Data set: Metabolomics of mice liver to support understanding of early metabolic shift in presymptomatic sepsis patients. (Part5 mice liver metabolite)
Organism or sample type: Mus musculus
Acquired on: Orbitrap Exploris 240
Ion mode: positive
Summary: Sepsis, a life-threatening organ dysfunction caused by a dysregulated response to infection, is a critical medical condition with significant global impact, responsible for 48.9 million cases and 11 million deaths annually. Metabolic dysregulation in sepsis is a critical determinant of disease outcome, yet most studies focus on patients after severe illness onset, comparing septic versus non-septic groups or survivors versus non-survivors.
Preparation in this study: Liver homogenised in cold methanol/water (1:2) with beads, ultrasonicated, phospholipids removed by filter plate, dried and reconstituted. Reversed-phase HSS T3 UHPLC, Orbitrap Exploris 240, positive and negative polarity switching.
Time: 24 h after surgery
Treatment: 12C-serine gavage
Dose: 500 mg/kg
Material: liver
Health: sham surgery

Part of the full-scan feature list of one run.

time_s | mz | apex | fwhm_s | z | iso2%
360 | 442.302 | 3.5e5 | 3 | - | -
360 | 514.793 | 2.7e5 | 3 | 2 | -
360 | 215.139 | 2.7e5 | 3 | - | -
360 | 332.218 | 2.1e5 | 3 | - | -
360 | 415.219 | 2.1e5 | 3 | - | -
360 | 661.332 | 2.0e5 | 3 | - | -
361 | 251.106 | 2.0e6 | 3 | 1 | -
361 | 364.755 | 9.4e5 | 3 | - | -
361 | 256.175 | 7.6e5 | 3 | - | -
361 | 409.172 | 7.3e5 | 3 | - | -
361 | 133.086 | 6.2e5 | 3 | - | -
361 | 685.365 | 4.4e5 | 3 | 2 | -
361 | 269.096 | 3.9e5 | 3 | - | -
361 | 441.225 | 2.7e5 | 4 | 3 | -
361 | 177.112 | 2.2e5 | 5 | - | -
361 | 358.211 | 2.2e5 | 3 | - | -
361 | 518.282 | 2.2e5 | 3 | - | -
361 | 267.134 | 1.6e6 | 3 | - | -
361 | 317.179 | 1.2e6 | 3 | 3 | -
361 | 490.281 | 1.2e6 | 3 | - | -
361 | 508.237 | 1.1e6 | 3 | - | -
361 | 602.360 | 8.8e5 | 3 | - | -
361 | 359.542 | 7.3e5 | 3 | 3 | -
361 | 229.118 | 6.9e5 | 3 | - | -
361 | 269.111 | 6.8e5 | 3 | - | -
361 | 201.123 | 4.7e5 | 3 | - | -
361 | 359.229 | 4.5e5 | 3 | - | -
361 | 685.616 | 4.3e5 | 3 | - | -
361 | 402.244 | 3.9e5 | 2 | - | -
361 | 304.187 | 3.5e5 | 2 | - | -
361 | 287.677 | 2.8e5 | 3 | - | -
361 | 553.304 | 2.3e5 | 5 | - | -
361 | 545.293 | 2.2e5 | 3 | - | -
362 | 845.509 | 9.7e5 | 3 | 1 | -
362 | 221.095 | 9.2e5 | 3 | - | -
362 | 373.244 | 7.0e5 | 2 | - | -
362 | 293.117 | 5.2e5 | 2 | - | -
362 | 324.189 | 5.2e5 | 3 | - | -
362 | 213.160 | 5.1e5 | 4 | - | -
362 | 334.140 | 4.0e5 | 3 | - | -
362 | 581.319 | 4.0e5 | 3 | - | -
362 | 526.362 | 2.7e5 | 3 | 2 | -
362 | 351.243 | 2.5e5 | 5 | 3 | -
363 | 491.640 | 1.6e6 | 3 | 3 | -
363 | 296.158 | 1.5e6 | 3 | - | -
363 | 397.232 | 1.2e6 | 3 | 2 | -
363 | 450.218 | 8.9e5 | 3 | 1 | -
363 | 736.957 | 6.5e5 | 3 | 2 | -
363 | 104.053 | 5.5e5 | 3 | - | -
363 | 553.801 | 5.3e5 | 3 | - | -
363 | 449.714 | 3.4e5 | 3 | - | -
363 | 243.077 | 2.9e5 | 3 | - | -
363 | 450.259 | 2.3e5 | 5 | - | -
363 | 442.232 | 2.1e5 | 5 | - | -
363 | 445.240 | 2.1e5 | 4 | - | -
363 | 446.739 | 2.1e5 | 3 | - | -
363 | 708.446 | 9.2e5 | 3 | 2 | -
363 | 257.093 | 8.9e5 | 3 | - | -
363 | 292.133 | 7.3e5 | 3 | - | -
363 | 559.346 | 6.7e5 | 3 | - | -
363 | 373.233 | 6.2e5 | 3 | 3 | -
363 | 421.218 | 4.7e5 | 2 | - | -
363 | 480.271 | 4.0e5 | 4 | 1 | -
363 | 218.085 | 3.5e5 | 3 | - | -
363 | 313.186 | 3.3e5 | 5 | - | -
363 | 132.102 | 3.2e5 | 6 | - | -
363 | 771.404 | 2.8e5 | 3 | - | -
363 | 538.215 | 2.7e5 | 3 | - | -
363 | 451.267 | 2.1e5 | 7 | - | -
363 | 363.170 | 2.1e5 | 5 | - | -
364 | 456.767 | 1.5e6 | 3 | 2 | -
364 | 453.258 | 1.3e6 | 3 | 2 | -
364 | 683.810 | 8.1e5 | 3 | 2 | -
364 | 502.785 | 7.2e5 | 3 | 2 | -
364 | 275.100 | 5.9e5 | 2 | - | -
364 | 687.712 | 5.5e5 | 3 | 3 | -
364 | 771.154 | 2.8e5 | 3 | - | -
364 | 493.767 | 2.7e5 | 3 | - | -
364 | 641.362 | 2.4e5 | 4 | - | -
365 | 606.877 | 1.6e6 | 3 | 2 | -
365 | 621.027 | 7.4e5 | 3 | 3 | -
365 | 525.651 | 6.4e5 | 3 | - | -
365 | 372.190 | 5.4e5 | 3 | 2 | -
365 | 69.045 | 5.1e5 | 156 | - | -
365 | 466.273 | 3.6e5 | 3 | - | -
365 | 135.102 | 3.6e5 | 7 | - | -
365 | 516.286 | 3.4e5 | 3 | - | -
365 | 526.772 | 3.3e5 | 6 | - | -
365 | 260.160 | 3.2e5 | 3 | - | -
365 | 535.801 | 3.2e5 | 3 | 2 | -
365 | 616.691 | 2.6e5 | 3 | 3 | -
365 | 492.248 | 2.6e5 | 3 | - | -
365 | 598.793 | 2.4e5 | 3 | - | -
365 | 841.940 | 1.9e5 | 3 | - | -
365 | 302.111 | 1.7e6 | 3 | - | -
365 | 302.218 | 1.6e6 | 3 | - | -
365 | 478.625 | 1.3e6 | 3 | 3 | -
365 | 844.994 | 1.3e6 | 3 | 2 | -
365 | 643.372 | 1.2e6 | 3 | 2 | -
365 | 486.612 | 1.0e6 | 3 | 3 | -
365 | 263.103 | 9.4e5 | 3 | - | -
365 | 429.251 | 9.0e5 | 3 | 3 | -
365 | 717.433 | 8.9e5 | 3 | 2 | -
365 | 435.271 | 8.1e5 | 3 | - | -
365 | 407.265 | 7.0e5 | 4 | 1 | -
365 | 729.414 | 6.1e5 | 3 | 2 | -
365 | 471.256 | 6.0e5 | 3 | - | -
365 | 570.993 | 5.4e5 | 3 | - | -
365 | 572.313 | 5.3e5 | 3 | 3 | -
365 | 515.282 | 5.3e5 | 3 | - | -
365 | 581.638 | 4.6e5 | 3 | - | -
365 | 537.264 | 4.1e5 | 3 | - | -
365 | 678.892 | 3.2e5 | 3 | - | -
365 | 386.719 | 2.8e5 | 3 | - | -
365 | 336.159 | 2.5e5 | 3 | - | -
365 | 493.237 | 2.5e5 | 3 | - | -
365 | 371.229 | 2.4e5 | 3 | - | -
365 | 361.208 | 2.4e5 | 3 | - | -
366 | 449.258 | 1.7e6 | 3 | 3 | -
366 | 406.901 | 1.6e6 | 3 | 3 | -
366 | 300.199 | 1.3e6 | 4 | 2 | -
366 | 673.383 | 1.1e6 | 3 | 2 | -
366 | 354.889 | 1.0e6 | 3 | 3 | -
366 | 614.343 | 7.9e5 | 3 | 3 | -
366 | 595.992 | 6.0e5 | 3 | - | -
366 | 531.830 | 5.8e5 | 3 | 2 | -
366 | 580.660 | 5.3e5 | 3 | 3 | -
366 | 580.844 | 5.1e5 | 2 | - | -
366 | 511.250 | 4.4e5 | 3 | - | -
366 | 320.164 | 3.7e5 | 3 | - | -
366 | 436.732 | 3.4e5 | 3 | - | -
366 | 318.202 | 3.1e5 | 3 | - | -
367 | 573.835 | 1.7e6 | 3 | - | -
367 | 599.390 | 9.6e5 | 3 | 1 | -
367 | 710.397 | 8.2e5 | 3 | 2 | -
367 | 587.344 | 7.1e5 | 3 | 3 | -
367 | 530.657 | 6.4e5 | 3 | - | -
367 | 473.934 | 4.7e5 | 3 | - | -
367 | 277.118 | 4.1e5 | 3 | - | -
367 | 544.278 | 3.4e5 | 7 | 2 | -
367 | 440.760 | 2.7e5 | 3 | - | -
367 | 427.257 | 1.5e6 | 3 | - | -
367 | 383.222 | 1.2e6 | 3 | 3 | -
367 | 359.265 | 1.1e6 | 3 | - | -
367 | 676.357 | 1.0e6 | 3 | 2 | -
367 | 326.168 | 9.0e5 | 3 | - | -
367 | 679.858 | 4.7e5 | 3 | - | -
367 | 316.127 | 3.8e5 | 3 | - | -
367 | 222.149 | 3.5e5 | 3 | - | -
367 | 158.118 | 2.7e5 | 5 | - | -
367 | 113.096 | 2.6e5 | 5 | - | -
367 | 117.091 | 2.5e5 | 6 | - | -
368 | 396.213 | 2.1e6 | 3 | - | -
368 | 601.331 | 1.5e6 | 3 | 2 | -
368 | 223.108 | 1.1e6 | 3 | - | -
368 | 502.289 | 9.9e5 | 3 | - | -
368 | 164.074 | 9.6e5 | 3 | - | -
368 | 257.093 | 9.4e5 | 4 | - | -
368 | 393.221 | 8.0e5 | 3 | 2 | -
368 | 225.121 | 7.0e5 | 5 | - | -
368 | 670.020 | 5.7e5 | 3 | 3 | -
368 | 458.309 | 5.6e5 | 3 | 1 | -
368 | 322.176 | 4.7e5 | 3 | - | -
368 | 680.109 | 3.6e5 | 3 | - | -
368 | 576.984 | 3.3e5 | 3 | - | -
368 | 466.265 | 3.2e5 | 3 | - | -
368 | 647.844 | 2.7e5 | 4 | - | -
368 | 306.147 | 2.3e5 | 5 | - | -
368 | 496.312 | 2.3e5 | 3 | 3 | -
368 | 497.276 | 2.0e5 | 4 | - | -
368 | 642.698 | 2.0e5 | 3 | - | -
369 | 401.251 | 1.6e6 | 3 | - | -
369 | 705.394 | 9.9e5 | 3 | - | -
369 | 276.134 | 9.5e5 | 4 | - | -
369 | 484.733 | 8.7e5 | 3 | 2 | -
369 | 395.732 | 8.0e5 | 3 | 2 | -
369 | 516.759 | 6.0e5 | 3 | 2 | -
369 | 353.200 | 4.8e5 | 3 | - | -
369 | 703.039 | 4.8e5 | 3 | 3 | -
369 | 203.086 | 4.6e5 | 4 | - | -
369 | 279.101 | 4.6e5 | 3 | - | -
369 | 598.350 | 4.1e5 | 3 | - | -
369 | 465.274 | 2.8e5 | 3 | - | -
369 | 727.374 | 2.8e5 | 3 | - | -
369 | 175.090 | 2.6e5 | 3 | - | -
369 | 550.800 | 2.4e5 | 3 | - | -
369 | 187.108 | 2.0e5 | 9 | - | -
369 | 474.292 | 1.6e6 | 3 | - | -
369 | 552.912 | 1.4e6 | 3 | - | -
369 | 677.389 | 1.2e6 | 3 | 3 | -
369 | 536.264 | 1.1e6 | 3 | 2 | -
369 | 640.839 | 9.2e5 | 3 | 2 | -
369 | 545.818 | 9.0e5 | 2 | - | -
369 | 508.544 | 7.8e5 | 3 | - | -
369 | 262.119 | 7.7e5 | 3 | - | -
369 | 227.079 | 7.7e5 | 3 | - | -
369 | 920.179 | 7.1e5 | 3 | 3 | -
369 | 530.313 | 6.4e5 | 2 | - | -
369 | 352.187 | 6.1e5 | 3 | - | -
369 | 146.060 | 5.6e5 | 3 | - | -
369 | 696.133 | 4.6e5 | 3 | - | -
369 | 553.311 | 4.3e5 | 3 | - | -
369 | 297.154 | 4.0e5 | 3 | - | -
369 | 314.181 | 3.8e5 | 3 | - | -
369 | 704.368 | 3.2e5 | 3 | - | -
369 | 653.385 | 3.2e5 | 3 | - | -
369 | 132.102 | 3.2e5 | 4 | - | -
369 | 366.203 | 3.0e5 | 3 | - | -
369 | 245.091 | 2.4e5 | 3 | - | -
369 | 646.666 | 1.9e5 | 6 | - | -
370 | 552.711 | 1.7e6 | 3 | - | -
370 | 253.152 | 1.7e6 | 3 | - | -
370 | 588.852 | 1.4e6 | 3 | 2 | -
370 | 283.129 | 1.4e6 | 3 | - | -
370 | 552.510 | 1.3e6 | 3 | - | -
370 | 387.296 | 1.1e6 | 3 | - | -
370 | 417.235 | 1.0e6 | 3 | 2 | -
370 | 553.112 | 1.0e6 | 3 | - | -
370 | 570.315 | 9.2e5 | 3 | 2 | -
370 | 461.334 | 9.1e5 | 4 | - | -
370 | 644.336 | 7.8e5 | 3 | - | -
370 | 628.359 | 7.6e5 | 3 | 2 | -
370 | 570.063 | 7.0e5 | 2 | 2 | -
370 | 759.748 | 6.7e5 | 3 | 3 | -
370 | 400.880 | 5.7e5 | 3 | 3 | -
370 | 508.294 | 5.4e5 | 3 | 2 | -
370 | 130.086 | 5.2e5 | 3 | - | -
370 | 528.278 | 4.7e5 | 3 | - | -
370 | 400.201 | 4.4e5 | 3 | - | -
370 | 72.081 | 4.0e5 | 3 | - | -
370 | 698.420 | 3.4e5 | 3 | 3 | -
370 | 185.165 | 2.9e5 | 5 | - | -
370 | 251.137 | 2.9e5 | 4 | - | -
371 | 415.748 | 1.7e6 | 3 | 2 | -
371 | 368.229 | 1.7e6 | 3 | 1 | -
371 | 708.075 | 1.6e6 | 3 | 3 | -
371 | 645.365 | 1.3e6 | 3 | 2 | -
371 | 312.153 | 1.3e6 | 3 | - | -
371 | 592.017 | 1.2e6 | 3 | 3 | -
371 | 290.171 | 1.1e6 | 3 | - | -
371 | 328.732 | 1.0e6 | 3 | - | -
371 | 465.798 | 9.4e5 | 3 | 2 | -
371 | 531.309 | 7.4e5 | 3 | 2 | -
371 | 444.264 | 6.9e5 | 2 | 2 | -
371 | 302.219 | 6.4e5 | 4 | - | -
371 | 531.560 | 6.2e5 | 3 | - | -
371 | 712.395 | 6.0e5 | 3 | 2 | -
371 | 444.515 | 5.9e5 | 3 | - | -
371 | 269.147 | 5.6e5 | 4 | - | -
371 | 487.324 | 5.5e5 | 3 | - | -
371 | 201.123 | 5.3e5 | 3 | - | -
371 | 712.144 | 4.2e5 | 3 | 2 | -
371 | 199.058 | 3.5e5 | 6 | - | -
371 | 563.623 | 2.9e5 | 3 | - | -
371 | 107.070 | 1.9e5 | 29 | - | -
371 | 144.066 | 1.9e6 | 3 | - | -
371 | 214.051 | 1.4e6 | 3 | - | -
371 | 551.294 | 1.1e6 | 3 | 2 | -
371 | 174.058 | 1.1e6 | 3 | - | -
371 | 117.055 | 1.1e6 | 4 | - | -
371 | 527.805 | 8.1e5 | 3 | 2 | -
371 | 150.058 | 7.4e5 | 3 | - | -
371 | 104.053 | 5.8e5 | 3 | - | -
371 | 253.118 | 4.9e5 | 3 | - | -
371 | 344.878 | 4.8e5 | 3 | 3 | -
371 | 434.257 | 4.8e5 | 3 | - | -
371 | 209.138 | 3.6e5 | 4 | - | -
371 | 857.429 | 2.5e5 | 3 | - | -
371 | 600.663 | 2.4e5 | 5 | 3 | -
371 | 346.180 | 2.2e5 | 3 | - | -
371 | 415.303 | 2.1e5 | 7 | - | -
372 | 166.086 | 1.9e6 | 3 | - | -
372 | 594.846 | 1.4e6 | 3 | 2 | -
372 | 274.176 | 1.2e6 | 3 | - | -
372 | 259.105 | 1.1e6 | 3 | - | -
372 | 296.158 | 7.2e5 | 3 | - | -
372 | 453.930 | 7.0e5 | 3 | 3 | -
372 | 439.267 | 6.8e5 | 3 | - | -
372 | 523.324 | 6.4e5 | 2 | - | -
372 | 680.391 | 4.9e5 | 3 | - | -
372 | 185.128 | 4.8e5 | 3 | - | -
372 | 778.801 | 4.6e5 | 3 | 3 | -
372 | 635.692 | 3.6e5 | 3 | 3 | -
372 | 282.142 | 3.3e5 | 6 | - | -
372 | 763.447 | 2.9e5 | 3 | - | -
372 | 411.221 | 2.5e5 | 3 | - | -
372 | 260.160 | 2.2e5 | 5 | - | -
373 | 584.603 | 5.2e5 | 3 | - | -
373 | 638.162 | 4.5e5 | 3 | - | -
373 | 499.324 | 4.3e5 | 3 | - | -
373 | 584.353 | 4.0e5 | 3 | - | -
373 | 669.709 | 3.7e5 | 3 | - | -
373 | 391.237 | 3.4e5 | 3 | - | -
373 | 797.701 | 3.4e5 | 3 | - | -
373 | 692.918 | 3.1e5 | 3 | - | -
373 | 797.450 | 2.7e5 | 3 | - | -
373 | 371.716 | 1.9e6 | 3 | 2 | -
373 | 265.122 | 1.3e6 | 3 | - | -
373 | 478.264 | 1.1e6 | 3 | - | -
373 | 599.391 | 1.0e6 | 3 | 1 | -
373 | 472.324 | 9.4e5 | 3 | - | -
373 | 408.740 | 7.8e5 | 3 | - | -
373 | 562.995 | 5.3e5 | 3 | 3 | -
373 | 593.344 | 3.9e5 | 3 | 3 | -
374 | 588.073 | 2.1e6 | 3 | - | -
374 | 587.822 | 1.5e6 | 3 | 2 | -
374 | 616.856 | 1.4e6 | 3 | 2 | -
374 | 289.116 | 1.2e6 | 5 | 1 | -
374 | 535.064 | 9.6e5 | 3 | - | -
374 | 534.813 | 8.9e5 | 4 | 2 | -
374 | 712.748 | 8.5e5 | 3 | 3 | -
374 | 647.398 | 8.3e5 | 3 | 3 | -
374 | 783.427 | 7.9e5 | 3 | 3 | -
374 | 233.149 | 6.6e5 | 3 | - | -
374 | 588.574 | 6.6e5 | 3 | - | -
374 | 635.368 | 6.2e5 | 3 | 2 | -
374 | 520.784 | 6.0e5 | 3 | - | -
374 | 549.986 | 5.8e5 | 3 | 3 | -
374 | 764.639 | 5.4e5 | 3 | - | -
374 | 196.097 | 4.9e5 | 3 | - | -
374 | 411.573 | 4.8e5 | 3 | - | -
374 | 328.708 | 4.0e5 | 3 | - | -
374 | 471.278 | 3.1e5 | 5 | - | -
374 | 656.409 | 2.4e5 | 3 | - | -
374 | 618.855 | 2.4e5 | 3 | - | -
374 | 665.672 | 2.3e5 | 3 | 3 | -
374 | 374.238 | 2.3e5 | 3 | - | -
374 | 357.213 | 2.1e5 | 10 | - | -
374 | 335.218 | 2.0e5 | 3 | - | -
374 | 621.767 | 1.9e5 | 3 | - | -
375 | 380.229 | 2.0e6 | 3 | 2 | -
375 | 415.261 | 1.1e6 | 3 | 2 | -
375 | 764.389 | 5.4e5 | 3 | 2 | -
375 | 652.870 | 5.1e5 | 3 | 2 | -
375 | 288.155 | 5.1e5 | 3 | - | -
375 | 310.137 | 4.5e5 | 3 | - | -
375 | 775.437 | 3.8e5 | 3 | 3 | -
375 | 491.250 | 3.8e5 | 3 | - | -
375 | 235.108 | 3.3e5 | 3 | - | -
375 | 764.139 | 3.2e5 | 3 | - | -
375 | 585.815 | 3.2e5 | 3 | - | -
375 | 657.775 | 1.8e6 | 3 | 1 | -
375 | 821.967 | 1.6e6 | 3 | 2 | -
375 | 548.481 | 1.3e6 | 3 | 3 | -
375 | 548.648 | 1.2e6 | 3 | - | -
375 | 529.651 | 1.1e6 | 3 | 3 | -
375 | 658.577 | 1.1e6 | 3 | - | -
375 | 442.790 | 8.5e5 | 3 | - | -
375 | 343.198 | 7.1e5 | 3 | - | -
375 | 548.314 | 6.6e5 | 3 | 2 | -
375 | 314.208 | 5.3e5 | 3 | - | -
375 | 668.959 | 4.6e5 | 3 | - | -
375 | 668.760 | 4.3e5 | 3 | - | -
375 | 349.885 | 4.3e5 | 3 | - | -
375 | 662.373 | 3.9e5 | 3 | - | -
375 | 605.836 | 3.8e5 | 5 | - | -
375 | 662.572 | 3.7e5 | 3 | - | -
375 | 793.973 | 3.2e5 | 3 | 2 | -
375 | 332.182 | 2.8e5 | 5 | - | -
375 | 548.982 | 2.7e5 | 3 | - | -
375 | 285.124 | 2.5e5 | 3 | - | -
375 | 668.559 | 2.5e5 | 3 | - | -
375 | 669.160 | 1.9e5 | 3 | - | -
375 | 365.181 | 1.9e5 | 3 | - | -
376 | 581.337 | 1.1e6 | 3 | - | -
376 | 332.218 | 1.0e6 | 3 | - | -
376 | 274.176 | 9.4e5 | 3 | - | -
376 | 715.364 | 9.1e5 | 3 | 2 | -
376 | 354.706 | 8.8e5 | 3 | - | -
376 | 372.187 | 7.9e5 | 3 | - | -
376 | 296.158 | 6.8e5 | 3 | - | -
376 | 239.137 | 6.7e5 | 3 | - | -
376 | 354.200 | 6.1e5 | 3 | - | -
376 | 637.355 | 6.0e5 | 3 | - | -
376 | 561.314 | 6.0e5 | 3 | 2 | -
376 | 419.740 | 5.0e5 | 3 | 2 | -
376 | 311.124 | 4.0e5 | 3 | - | -
376 | 530.293 | 3.6e5 | 3 | - | -
377 | 147.076 | 1.6e6 | 5 | - | -
377 | 508.272 | 9.4e5 | 3 | 3 | -
377 | 297.144 | 8.6e5 | 3 | - | -
377 | 419.244 | 6.6e5 | 3 | - | -
377 | 516.727 | 5.8e5 | 3 | - | -
377 | 693.392 | 5.7e5 | 3 | - | -
377 | 693.592 | 4.4e5 | 4 | - | -
377 | 209.138 | 3.8e5 | 3 | - | -
377 | 762.406 | 3.7e5 | 3 | - | -
377 | 866.738 | 3.5e5 | 3 | - | -
377 | 586.661 | 2.8e5 | 3 | - | -
377 | 320.128 | 1.3e6 | 3 | - | -
377 | 581.988 | 9.8e5 | 5 | 3 | -
377 | 342.110 | 8.9e5 | 3 | - | -
377 | 524.269 | 6.3e5 | 3 | - | -
377 | 536.809 | 4.4e5 | 3 | - | -
377 | 689.361 | 4.4e5 | 3 | - | -
377 | 866.488 | 3.5e5 | 3 | - | -
377 | 693.191 | 3.5e5 | 3 | - | -
377 | 693.793 | 3.3e5 | 3 | - | -
377 | 577.995 | 3.2e5 | 3 | - | -
377 | 473.579 | 2.7e5 | 3 | - | -
